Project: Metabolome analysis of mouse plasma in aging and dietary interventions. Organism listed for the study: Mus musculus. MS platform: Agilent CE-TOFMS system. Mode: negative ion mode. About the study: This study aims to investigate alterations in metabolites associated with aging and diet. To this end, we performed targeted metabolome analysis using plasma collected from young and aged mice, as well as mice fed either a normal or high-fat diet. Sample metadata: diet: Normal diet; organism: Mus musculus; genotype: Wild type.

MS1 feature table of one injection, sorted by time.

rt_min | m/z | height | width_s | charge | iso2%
5.26 | 60.717 | 3.3e3 | 7 | - | -
5.26 | 121.611 | 1.7e3 | 4 | - | -
5.26 | 77.022 | 1.7e3 | 14 | - | -
5.28 | 92.257 | 3.9e3 | 7 | - | -
5.28 | 121.765 | 1.4e3 | 7 | - | -
5.30 | 60.184 | 7.1e3 | 21 | - | -
5.30 | 94.016 | 4.8e3 | 32 | - | -
5.30 | 60.446 | 4.5e3 | 11 | - | -
5.31 | 120.664 | 3.2e3 | 6 | - | -
5.31 | 122.036 | 2.8e3 | 6 | - | -
5.31 | 120.990 | 2.5e3 | 9 | - | -
5.31 | 118.009 | 1.8e3 | 6 | - | -
5.32 | 92.459 | 2.3e3 | 5 | - | -
5.33 | 120.709 | 3.2e3 | 8 | - | -
5.34 | 72.994 | 1.5e3 | 94 | - | -
5.35 | 60.686 | 3.4e3 | 5 | - | -
5.35 | 61.190 | 2.5e3 | 6 | - | -
5.35 | 121.560 | 1.8e3 | 5 | - | -
5.36 | 92.335 | 3.4e3 | 6 | - | -
5.36 | 61.112 | 2.7e3 | 7 | - | -
5.39 | 60.817 | 3.0e3 | 6 | - | -
5.39 | 118.128 | 1.9e3 | 5 | - | -
5.39 | 61.573 | 1.7e3 | 7 | - | -
5.40 | 119.988 | 6.3e3 | 3 | - | -
5.41 | 120.281 | 5.8e3 | 5 | - | -
5.42 | 120.313 | 5.1e3 | 5 | - | -
5.42 | 194.989 | 2.4e3 | 37 | - | -
5.44 | 62.027 | 2.4e3 | 9 | - | -
5.45 | 92.660 | 1.4e3 | 3 | - | -
5.46 | 119.720 | 1.0e4 | 7 | - | -
5.46 | 58.704 | 4.1e3 | 7 | - | -
5.46 | 118.375 | 2.1e3 | 9 | - | -
5.46 | 118.438 | 2.0e3 | 3 | - | -
5.48 | 61.614 | 1.6e3 | 5 | - | -
5.49 | 120.491 | 4.0e3 | 5 | - | -
5.50 | 61.308 | 2.1e3 | 5 | - | -
5.50 | 61.755 | 1.4e3 | 4 | - | -
5.53 | 58.731 | 4.1e3 | 5 | - | -
5.53 | 92.268 | 4.0e3 | 7 | - | -
5.54 | 60.129 | 9.2e3 | 11 | - | -
5.55 | 60.808 | 2.8e3 | 8 | - | -
5.55 | 121.368 | 2.0e3 | 6 | - | -
5.56 | 61.090 | 3.1e3 | 15 | - | -
5.56 | 194.984 | 2.3e3 | 18 | - | -
5.56 | 123.993 | 2.0e3 | 7 | - | -
5.58 | 58.918 | 4.2e3 | 4 | - | -
5.58 | 60.536 | 3.8e3 | 5 | - | -
5.58 | 121.663 | 1.6e3 | 11 | - | -
5.58 | 121.740 | 1.6e3 | 5 | - | -
5.59 | 60.410 | 4.8e3 | 6 | - | -
5.59 | 77.022 | 1.6e3 | 5 | - | -
5.60 | 60.297 | 5.6e3 | 4 | - | -
5.60 | 120.728 | 3.0e3 | 5 | - | -
5.61 | 62.025 | 2.5e3 | 16 | - | -
5.62 | 119.974 | 6.8e3 | 5 | - | -
5.62 | 120.511 | 3.8e3 | 8 | - | -
5.63 | 120.575 | 3.5e3 | 6 | - | -
5.63 | 121.137 | 2.8e3 | 9 | - | -
5.63 | 682.027 | 1.6e3 | 25 | - | -
5.63 | 61.737 | 1.6e3 | 6 | - | -
5.64 | 60.926 | 2.7e3 | 9 | - | -
5.64 | 120.971 | 2.4e3 | 9 | - | -
5.64 | 92.593 | 1.8e3 | 5 | - | -
5.64 | 61.691 | 1.6e3 | 5 | - | -
5.68 | 117.939 | 1.4e3 | 7 | - | -
5.70 | 58.718 | 4.4e3 | 7 | - | -
5.70 | 61.418 | 2.0e3 | 7 | - | -
5.71 | 61.564 | 1.7e3 | 7 | - | -
5.72 | 120.440 | 4.5e3 | 5 | - | -
5.72 | 61.190 | 2.3e3 | 7 | - | -
5.73 | 59.765 | 1.1e4 | 5 | - | -
5.73 | 61.518 | 1.8e3 | 5 | - | -
5.74 | 58.704 | 4.1e3 | 7 | - | -
5.74 | 120.740 | 2.9e3 | 7 | - | -
5.74 | 61.299 | 2.2e3 | 7 | - | -
5.75 | 120.677 | 3.1e3 | 5 | - | -
5.76 | 122.046 | 2.8e3 | 7 | - | -
5.76 | 60.872 | 2.7e3 | 5 | - | -
5.76 | 106.025 | 2.0e3 | 22 | - | -
5.76 | 61.874 | 1.4e3 | 11 | - | -
5.78 | 60.184 | 6.7e3 | 11 | - | -
5.78 | 121.297 | 2.2e3 | 4 | - | -
5.79 | 92.162 | 6.0e3 | 5 | - | -
5.79 | 118.185 | 2.0e3 | 3 | - | -
5.79 | 118.927 | 1.8e3 | 4 | - | -
5.79 | 118.856 | 1.6e3 | 7 | - | -
5.80 | 92.218 | 4.7e3 | 6 | - | -
5.80 | 194.989 | 2.3e3 | 12 | - | -
5.80 | 65.999 | 1.4e3 | 18 | - | -
5.82 | 58.910 | 4.2e3 | 7 | - | -
5.82 | 61.664 | 1.6e3 | 8 | - | -
5.83 | 61.746 | 1.6e3 | 5 | - | -
5.84 | 94.015 | 4.3e3 | 7 | - | -
5.84 | 94.992 | 1.5e3 | 22 | - | -
5.85 | 134.044 | 2.9e3 | 77 | - | -
5.85 | 121.265 | 2.1e3 | 7 | - | -
5.85 | 92.526 | 2.0e3 | 4 | - | -
5.88 | 60.166 | 6.8e3 | 6 | - | -
5.88 | 58.856 | 4.2e3 | 8 | - | -
5.88 | 121.380 | 2.0e3 | 6 | - | -
5.88 | 118.179 | 1.9e3 | 5 | - | -
5.91 | 120.638 | 3.5e3 | 4 | - | -
5.91 | 61.094 | 3.1e3 | 6 | - | -
5.91 | 61.281 | 2.1e3 | 5 | - | -
5.91 | 106.021 | 2.0e3 | 15 | - | -
5.92 | 117.996 | 1.7e3 | 5 | - | -
5.92 | 118.831 | 1.7e3 | 5 | - | -
5.92 | 118.717 | 1.6e3 | 4 | - | -
5.92 | 61.719 | 1.5e3 | 7 | - | -
5.93 | 60.432 | 4.7e3 | 5 | - | -
5.93 | 58.802 | 4.1e3 | 7 | - | -
5.94 | 61.546 | 1.7e3 | 5 | - | -
5.95 | 120.696 | 3.2e3 | 5 | - | -
5.95 | 72.997 | 1.5e3 | 15 | - | -
5.97 | 60.166 | 7.0e3 | 5 | - | -
5.98 | 120.548 | 4.0e3 | 5 | - | -
5.98 | 120.881 | 2.8e3 | 15 | - | -
5.98 | 120.920 | 2.6e3 | 7 | - | -
5.98 | 106.025 | 1.9e3 | 6 | - | -
5.98 | 61.728 | 1.4e3 | 6 | - | -
5.99 | 58.550 | 3.2e3 | 5 | - | -
5.99 | 60.763 | 3.0e3 | 5 | - | -
5.99 | 194.988 | 2.5e3 | 6 | - | -
5.99 | 61.390 | 1.9e3 | 7 | - | -
5.99 | 682.021 | 1.6e3 | 31 | - | -
6.00 | 118.882 | 1.8e3 | 5 | - | -
6.00 | 61.623 | 1.8e3 | 5 | - | -
6.00 | 118.793 | 1.6e3 | 5 | - | -
6.01 | 92.335 | 3.6e3 | 8 | - | -
6.02 | 92.161 | 1.0e4 | 9 | - | -
6.02 | 194.984 | 2.1e3 | 5 | - | -
6.02 | 121.316 | 2.0e3 | 7 | - | -
6.02 | 118.653 | 1.8e3 | 5 | - | -
6.03 | 94.018 | 4.3e3 | 13 | - | -
6.03 | 123.989 | 2.2e3 | 6 | - | -
6.03 | 118.933 | 1.8e3 | 11 | - | -
6.04 | 60.872 | 2.7e3 | 5 | - | -
6.04 | 120.894 | 2.5e3 | 8 | - | -
6.05 | 60.116 | 8.9e3 | 3 | - | -
6.05 | 61.217 | 2.3e3 | 11 | - | -
6.08 | 106.021 | 2.1e3 | 10 | - | -
6.09 | 120.243 | 5.8e3 | 7 | - | -
6.09 | 62.028 | 2.7e3 | 11 | - | -
6.10 | 60.184 | 7.0e3 | 13 | - | -
6.10 | 94.992 | 1.5e3 | 9 | - | -
6.12 | 120.766 | 2.9e3 | 9 | - | -
6.12 | 118.679 | 1.8e3 | 13 | - | -
6.13 | 60.202 | 7.0e3 | 9 | - | -
6.14 | 120.619 | 3.5e3 | 5 | - | -
6.14 | 61.409 | 2.0e3 | 5 | - | -
6.19 | 58.950 | 4.8e3 | 6 | - | -
6.19 | 58.865 | 4.2e3 | 4 | - | -
6.19 | 61.545 | 1.7e3 | 7 | - | -
6.20 | 134.047 | 2.5e3 | 8 | - | -
6.21 | 60.378 | 4.9e3 | 6 | - | -
6.21 | 61.764 | 1.6e3 | 7 | - | -
6.23 | 60.166 | 6.7e3 | 5 | - | -
6.23 | 60.872 | 2.6e3 | 7 | - | -
6.23 | 123.993 | 2.1e3 | 41 | - | -
6.24 | 120.319 | 5.4e3 | 5 | - | -
6.24 | 60.954 | 2.5e3 | 4 | - | -
6.25 | 60.355 | 5.2e3 | 5 | - | -
6.25 | 106.021 | 2.0e3 | 6 | - | -
6.25 | 62.066 | 1.7e3 | 9 | - | -
6.25 | 94.990 | 1.5e3 | 13 | - | -
6.25 | 92.660 | 1.5e3 | 7 | - | -
6.27 | 77.023 | 1.9e3 | 20 | - | -
6.27 | 118.552 | 1.8e3 | 4 | - | -
6.27 | 96.973 | 1.6e3 | 210 | - | -
6.28 | 59.940 | 8.0e3 | 4 | - | -
6.28 | 58.802 | 4.3e3 | 6 | - | -
6.29 | 60.401 | 4.8e3 | 7 | - | -
6.29 | 121.766 | 1.6e3 | 7 | - | -
6.29 | 73.030 | 1.4e3 | 106 | - | -
6.30 | 61.363 | 2.0e3 | 5 | - | -
6.31 | 123.990 | 1.9e3 | 5 | - | -
6.31 | 118.046 | 1.9e3 | 9 | - | -
6.32 | 92.313 | 3.4e3 | 5 | - | -
6.33 | 58.909 | 4.0e3 | 5 | - | -
6.33 | 60.790 | 3.0e3 | 9 | - | -
6.34 | 92.291 | 3.6e3 | 7 | - | -
6.34 | 58.557 | 3.2e3 | 4 | - | -
6.34 | 60.899 | 2.7e3 | 5 | - | -
6.36 | 152.059 | 2.2e3 | 7 | - | -
6.37 | 121.142 | 2.8e3 | 7 | - | -
6.37 | 92.448 | 2.4e3 | 3 | - | -
6.37 | 194.988 | 2.1e3 | 10 | - | -
6.38 | 60.184 | 6.8e3 | 23 | - | -
6.38 | 194.984 | 2.4e3 | 14 | - | -
6.38 | 65.999 | 1.5e3 | 41 | - | -
6.38 | 121.785 | 1.5e3 | 4 | - | -
6.38 | 61.810 | 1.4e3 | 5 | - | -
6.40 | 60.672 | 3.6e3 | 3 | - | -
6.40 | 120.664 | 3.3e3 | 7 | - | -
6.43 | 119.847 | 8.1e3 | 7 | - | -
6.43 | 60.405 | 4.7e3 | 7 | - | -
6.43 | 120.568 | 3.7e3 | 5 | - | -
6.43 | 120.868 | 2.6e3 | 6 | - | -
6.43 | 150.048 | 1.9e3 | 138 | - | -
6.44 | 60.527 | 3.8e3 | 5 | - | -
6.46 | 94.016 | 4.6e3 | 46 | - | -
6.46 | 61.669 | 1.6e3 | 5 | - | -
6.47 | 92.425 | 2.6e3 | 9 | - | -
6.48 | 58.606 | 3.5e3 | 4 | - | -
6.48 | 92.336 | 3.4e3 | 6 | - | -
6.48 | 60.935 | 2.6e3 | 5 | - | -
6.49 | 118.085 | 1.9e3 | 9 | - | -
6.49 | 144.991 | 1.8e3 | 4 | - | -
6.49 | 61.691 | 1.6e3 | 9 | - | -
6.49 | 682.027 | 1.6e3 | 32 | - | -
6.51 | 92.626 | 1.7e3 | 9 | - | -
6.51 | 72.994 | 1.4e3 | 11 | - | -
6.52 | 120.491 | 4.0e3 | 5 | - | -
6.52 | 194.983 | 2.4e3 | 6 | - | -
6.52 | 61.308 | 2.2e3 | 8 | - | -
6.53 | 59.950 | 7.5e3 | 3 | - | -
6.53 | 58.678 | 3.9e3 | 5 | - | -
6.54 | 60.518 | 4.0e3 | 7 | - | -
6.54 | 118.647 | 1.7e3 | 5 | - | -
6.54 | 61.609 | 1.7e3 | 8 | - | -
6.56 | 106.025 | 2.0e3 | 4 | - | -
6.57 | 60.166 | 6.9e3 | 15 | - | -
6.58 | 92.162 | 6.1e3 | 11 | - | -
6.58 | 681.036 | 2.3e3 | 232 | - | -
6.61 | 118.856 | 1.8e3 | 7 | - | -
6.61 | 121.727 | 1.5e3 | 5 | - | -
6.62 | 92.190 | 5.5e3 | 17 | - | -
6.62 | 58.910 | 4.1e3 | 6 | - | -
6.62 | 92.313 | 3.5e3 | 6 | - | -
6.62 | 58.562 | 3.0e3 | 5 | - | -
6.62 | 194.988 | 2.3e3 | 11 | - | -
6.62 | 118.489 | 1.9e3 | 5 | - | -
6.63 | 58.937 | 4.8e3 | 6 | - | -
6.63 | 134.047 | 2.4e3 | 5 | - | -
6.64 | 59.950 | 7.8e3 | 7 | - | -
6.64 | 120.644 | 3.4e3 | 9 | - | -
6.64 | 60.926 | 2.6e3 | 7 | - | -
6.66 | 60.944 | 2.6e3 | 5 | - | -
6.68 | 60.387 | 4.7e3 | 7 | - | -
6.68 | 60.749 | 3.1e3 | 4 | - | -
6.68 | 121.650 | 1.6e3 | 7 | - | -
6.68 | 118.863 | 1.5e3 | 5 | - | -
6.69 | 60.713 | 3.2e3 | 5 | - | -
6.69 | 89.027 | 1.4e3 | 4 | - | -
6.70 | 152.059 | 2.2e3 | 13 | - | -
6.70 | 121.829 | 1.5e3 | 9 | - | -
6.71 | 60.184 | 7.0e3 | 15 | - | -
6.72 | 120.255 | 5.7e3 | 5 | - | -
6.72 | 118.010 | 2.0e3 | 5 | - | -
6.73 | 120.811 | 2.9e3 | 4 | - | -
6.73 | 62.057 | 1.5e3 | 4 | - | -
6.74 | 60.374 | 4.8e3 | 5 | - | -
6.74 | 60.491 | 4.4e3 | 3 | - | -
6.74 | 58.753 | 4.3e3 | 4 | - | -
6.76 | 60.292 | 5.5e3 | 9 | - | -
6.76 | 62.027 | 2.7e3 | 6 | - | -
6.76 | 92.492 | 2.2e3 | 7 | - | -
6.76 | 152.063 | 2.2e3 | 11 | - | -
6.76 | 118.692 | 1.8e3 | 3 | - | -
6.76 | 121.791 | 1.6e3 | 5 | - | -
6.76 | 682.020 | 1.5e3 | 17 | - | -
6.77 | 119.809 | 8.9e3 | 6 | - | -
6.78 | 119.777 | 9.3e3 | 6 | - | -
6.78 | 92.291 | 3.7e3 | 6 | - | -
6.79 | 94.015 | 4.5e3 | 3 | - | -
6.79 | 60.777 | 3.0e3 | 7 | - | -
6.79 | 134.044 | 2.8e3 | 84 | - | -
6.81 | 59.824 | 9.9e3 | 5 | - | -
6.82 | 58.696 | 4.4e3 | 5 | - | -
6.82 | 60.645 | 3.5e3 | 6 | - | -
6.85 | 58.820 | 4.3e3 | 11 | - | -
6.85 | 60.582 | 3.7e3 | 4 | - | -
6.86 | 58.941 | 4.7e3 | 6 | - | -
6.86 | 194.984 | 2.4e3 | 11 | - | -
6.87 | 61.372 | 2.1e3 | 6 | - | -
6.87 | 118.927 | 1.7e3 | 6 | - | -
6.88 | 60.148 | 7.2e3 | 5 | - | -
6.88 | 94.015 | 4.6e3 | 7 | - | -
6.88 | 120.945 | 2.4e3 | 5 | - | -
6.89 | 120.229 | 6.2e3 | 5 | - | -
6.89 | 58.647 | 3.9e3 | 5 | - | -
6.89 | 123.993 | 2.2e3 | 21 | - | -
6.89 | 61.710 | 1.6e3 | 5 | - | -
6.90 | 59.823 | 1.0e4 | 6 | - | -
6.90 | 60.166 | 7.0e3 | 15 | - | -
6.90 | 61.263 | 2.2e3 | 4 | - | -
6.90 | 118.476 | 1.9e3 | 9 | - | -
6.90 | 118.882 | 1.5e3 | 3 | - | -
6.91 | 60.908 | 2.5e3 | 7 | - | -
6.92 | 121.855 | 1.4e3 | 9 | - | -
6.95 | 58.802 | 4.4e3 | 7 | - | -
6.95 | 60.423 | 4.3e3 | 5 | - | -
6.95 | 58.669 | 4.2e3 | 7 | - | -
6.95 | 61.089 | 3.3e3 | 8 | - | -
6.96 | 92.548 | 2.0e3 | 10 | - | -
6.97 | 58.874 | 4.2e3 | 5 | - | -
6.97 | 194.989 | 2.2e3 | 9 | - | -
6.97 | 144.996 | 2.0e3 | 70 | - | -
6.97 | 121.515 | 1.8e3 | 7 | - | -
6.97 | 72.994 | 1.7e3 | 10 | - | -
6.97 | 61.582 | 1.7e3 | 5 | - | -
6.98 | 121.143 | 2.8e3 | 5 | - | -
6.98 | 152.064 | 2.1e3 | 8 | - | -
6.98 | 92.542 | 2.0e3 | 5 | - | -
6.99 | 60.636 | 3.4e3 | 6 | - | -
6.99 | 60.781 | 3.0e3 | 7 | - | -
7.00 | 122.041 | 2.8e3 | 5 | - | -
7.00 | 61.714 | 1.5e3 | 4 | - | -
7.01 | 60.536 | 3.9e3 | 8 | - | -
7.01 | 121.316 | 2.2e3 | 12 | - | -
7.01 | 118.350 | 2.1e3 | 11 | - | -
7.01 | 94.992 | 1.5e3 | 11 | - | -
7.02 | 60.428 | 4.5e3 | 5 | - | -
7.02 | 60.717 | 3.2e3 | 7 | - | -
7.02 | 60.812 | 3.0e3 | 7 | - | -
7.02 | 61.445 | 1.9e3 | 7 | - | -
7.02 | 61.737 | 1.6e3 | 7 | - | -
7.03 | 94.018 | 4.3e3 | 17 | - | -
7.03 | 121.566 | 1.6e3 | 7 | - | -
7.05 | 118.236 | 2.1e3 | 12 | - | -
7.05 | 294.981 | 1.9e3 | 45 | - | -
7.06 | 120.728 | 3.1e3 | 5 | - | -
7.06 | 118.711 | 1.8e3 | 5 | - | -
7.06 | 121.675 | 1.6e3 | 5 | - | -
7.07 | 58.971 | 4.4e3 | 5 | - | -
7.07 | 121.367 | 2.1e3 | 5 | - | -
7.08 | 60.509 | 4.0e3 | 4 | - | -
7.08 | 60.740 | 3.2e3 | 7 | - | -
7.09 | 92.224 | 4.3e3 | 3 | - | -
7.09 | 120.447 | 4.3e3 | 9 | - | -
7.10 | 123.989 | 1.8e3 | 6 | - | -
7.10 | 61.664 | 1.6e3 | 7 | - | -
7.10 | 682.020 | 1.5e3 | 8 | - | -
7.11 | 61.504 | 1.8e3 | 4 | - | -
7.12 | 194.984 | 2.3e3 | 13 | - | -
7.13 | 120.625 | 3.5e3 | 6 | - | -
7.13 | 92.436 | 2.4e3 | 5 | - | -
7.13 | 62.058 | 1.6e3 | 9 | - | -
7.15 | 152.063 | 2.4e3 | 24 | - | -
7.15 | 118.097 | 2.0e3 | 5 | - | -
7.15 | 61.605 | 1.7e3 | 6 | - | -
7.16 | 58.811 | 4.2e3 | 7 | - | -
7.16 | 118.527 | 1.8e3 | 5 | - | -
7.16 | 121.522 | 1.7e3 | 5 | - | -
7.16 | 61.801 | 1.4e3 | 6 | - | -
7.17 | 72.995 | 1.5e3 | 38 | - | -
7.17 | 62.089 | 1.4e3 | 8 | - | -
7.18 | 60.166 | 6.8e3 | 11 | - | -
7.18 | 60.446 | 4.3e3 | 7 | - | -
7.18 | 58.767 | 4.1e3 | 7 | - | -
7.18 | 60.577 | 3.7e3 | 6 | - | -
7.18 | 122.041 | 2.7e3 | 7 | - | -
7.18 | 60.963 | 2.6e3 | 7 | - | -
7.19 | 120.179 | 7.2e3 | 6 | - | -
7.20 | 94.015 | 4.6e3 | 9 | - | -
7.20 | 58.651 | 4.0e3 | 5 | - | -
7.21 | 123.993 | 1.6e3 | 5 | - | -
7.22 | 58.896 | 4.0e3 | 5 | - | -
7.22 | 122.032 | 2.7e3 | 4 | - | -
7.26 | 60.184 | 7.1e3 | 29 | - | -
7.26 | 120.216 | 6.2e3 | 6 | - | -
7.26 | 120.907 | 2.5e3 | 3 | - | -
7.26 | 61.481 | 1.8e3 | 4 | - | -
7.26 | 61.911 | 1.4e3 | 5 | - | -
7.27 | 60.554 | 3.8e3 | 9 | - | -
7.27 | 61.108 | 2.8e3 | 13 | - | -
7.27 | 61.500 | 1.8e3 | 11 | - | -
7.27 | 123.990 | 1.8e3 | 8 | - | -
7.27 | 682.022 | 1.5e3 | 9 | - | -
7.28 | 106.021 | 1.8e3 | 15 | - | -
7.29 | 60.455 | 4.3e3 | 9 | - | -
7.29 | 61.090 | 3.0e3 | 7 | - | -
7.29 | 118.825 | 1.7e3 | 6 | - | -
7.30 | 60.600 | 3.7e3 | 9 | - | -
7.31 | 61.327 | 2.2e3 | 5 | - | -
7.32 | 58.972 | 4.5e3 | 5 | - | -
7.33 | 58.910 | 4.2e3 | 5 | - | -
7.33 | 92.509 | 2.2e3 | 5 | - | -
7.35 | 94.015 | 4.5e3 | 9 | - | -
7.36 | 60.405 | 4.7e3 | 7 | - | -
7.36 | 77.999 | 3.9e3 | 5 | - | -
7.36 | 61.281 | 2.1e3 | 3 | - | -
7.38 | 152.059 | 1.9e3 | 11 | - | -
7.39 | 106.025 | 1.8e3 | 9 | - | -
7.40 | 120.319 | 5.0e3 | 9 | - | -
7.40 | 58.616 | 3.7e3 | 7 | - | -
7.40 | 61.236 | 2.3e3 | 6 | - | -
7.41 | 60.220 | 6.3e3 | 7 | - | -
7.41 | 655.993 | 1.6e3 | 29 | - | -
7.42 | 120.172 | 7.3e3 | 19 | - | -
7.42 | 77.023 | 1.9e3 | 28 | - | -
7.44 | 61.094 | 3.0e3 | 4 | - | -
7.44 | 128.999 | 1.5e3 | 3 | - | -
7.45 | 120.600 | 3.4e3 | 5 | - | -
7.45 | 120.785 | 2.9e3 | 6 | - | -
7.46 | 58.967 | 4.2e3 | 5 | - | -
7.46 | 92.654 | 1.5e3 | 4 | - | -
7.47 | 194.988 | 2.1e3 | 13 | - | -
7.47 | 118.584 | 1.8e3 | 5 | - | -
7.47 | 121.778 | 1.5e3 | 8 | - | -
